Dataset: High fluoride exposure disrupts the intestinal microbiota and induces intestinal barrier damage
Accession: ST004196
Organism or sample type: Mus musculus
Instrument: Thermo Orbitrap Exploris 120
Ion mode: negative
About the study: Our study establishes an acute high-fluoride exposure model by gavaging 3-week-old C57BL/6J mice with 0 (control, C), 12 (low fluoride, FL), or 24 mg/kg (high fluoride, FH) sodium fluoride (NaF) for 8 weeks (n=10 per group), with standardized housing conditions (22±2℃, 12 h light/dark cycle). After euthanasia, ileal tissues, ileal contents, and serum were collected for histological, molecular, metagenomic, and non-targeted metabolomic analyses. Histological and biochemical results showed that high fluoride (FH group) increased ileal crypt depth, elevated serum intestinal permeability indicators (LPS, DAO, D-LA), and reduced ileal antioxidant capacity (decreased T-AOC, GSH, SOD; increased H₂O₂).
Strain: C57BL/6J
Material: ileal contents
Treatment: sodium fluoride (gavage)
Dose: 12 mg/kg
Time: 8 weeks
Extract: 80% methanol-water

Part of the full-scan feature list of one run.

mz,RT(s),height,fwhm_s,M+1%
821.552,309,4.0e5,3,64
421.295,309,1.4e6,3,34
745.418,309,1.0e6,2,49
797.556,310,3.4e6,2,51
781.560,310,3.1e6,2,56
524.231,310,2.7e6,7,17
489.194,310,1.3e6,2,41
855.596,310,1.3e6,2,52
481.280,310,9.2e5,9,-
491.754,310,8.4e5,2,39
462.321,310,4.8e5,4,-
563.230,310,2.6e6,2,36
779.545,310,1.2e6,2,63
871.591,310,1.2e6,2,61
499.283,310,6.3e5,2,36
316.778,310,5.5e5,18,-
309.206,310,1.2e6,5,-
509.311,310,7.3e5,3,44
589.283,310,4.9e5,11,-
445.295,311,1.5e6,3,30
526.246,311,7.3e5,2,-
227.107,311,7.0e5,3,-
523.327,311,5.2e5,3,-
560.231,311,1.9e6,2,49
426.321,311,1.8e6,3,28
491.301,311,5.4e5,3,30
411.333,311,1.0e6,2,28
234.819,311,6.3e5,28,-
583.348,311,5.1e5,4,28
721.364,312,2.5e6,2,42
477.321,312,6.4e5,3,39
513.288,312,1.6e6,23,-
479.337,312,1.1e6,4,29
421.131,312,9.1e5,2,32
512.299,312,6.2e5,3,-
382.175,312,5.7e5,15,-
499.307,313,1.3e6,3,31
485.292,313,5.4e5,2,35
505.316,313,5.5e5,4,43
631.348,313,4.1e5,3,40
660.166,313,2.0e6,8,45
389.269,313,1.5e6,3,25
349.165,313,4.2e5,3,-
281.248,313,4.1e5,15,-
283.191,314,6.8e5,3,-
115.920,314,2.2e6,6,-
917.473,314,1.1e6,3,46
409.343,314,5.7e5,2,25
619.347,314,4.9e5,3,32
653.390,314,4.3e5,2,35
491.338,314,4.2e5,15,-
294.182,314,4.0e5,27,-
483.297,314,1.3e6,5,17
714.257,314,1.2e6,3,46
374.290,314,6.9e5,2,25
696.247,314,5.5e5,2,49
381.173,314,2.0e6,18,-
239.128,314,1.3e6,3,20
632.298,314,1.2e6,3,40
384.274,314,9.7e5,4,21
192.928,314,7.1e5,18,-
407.326,314,5.5e5,2,31
116.932,314,4.3e5,2,-
353.232,315,7.0e5,2,21
400.147,315,1.0e6,16,-
413.163,315,6.9e5,4,26
562.314,315,5.1e5,4,39
402.143,315,4.2e5,11,-
349.214,315,1.1e6,4,21
449.326,315,3.9e5,3,41
568.361,316,4.3e5,17,-
293.178,316,2.3e6,30,-
391.284,316,1.5e6,3,28
538.319,316,2.4e6,16,-
458.287,316,7.6e5,3,25
477.322,316,4.7e5,3,-
553.314,316,4.6e5,2,41
585.252,316,4.2e5,2,42
333.206,317,4.6e5,8,-
117.928,317,3.1e6,7,-
194.082,317,2.5e6,3,10
388.306,317,9.4e5,2,23
723.380,317,8.8e5,2,-
378.277,317,7.4e5,2,22
309.206,317,6.0e5,4,-
483.313,317,1.4e6,2,31
529.316,317,6.9e5,3,37
583.348,317,6.0e5,3,36
354.264,317,4.3e5,2,-
785.432,318,4.4e5,3,48
410.176,318,6.7e5,15,-
541.282,318,6.4e5,21,-
639.410,318,2.2e6,2,37
553.301,319,1.5e6,2,36
468.332,319,7.9e5,2,31
537.306,319,5.8e5,3,-
641.462,319,4.0e5,10,36
460.306,319,3.2e6,2,31
325.183,319,1.2e6,32,-
811.395,319,6.5e5,4,43
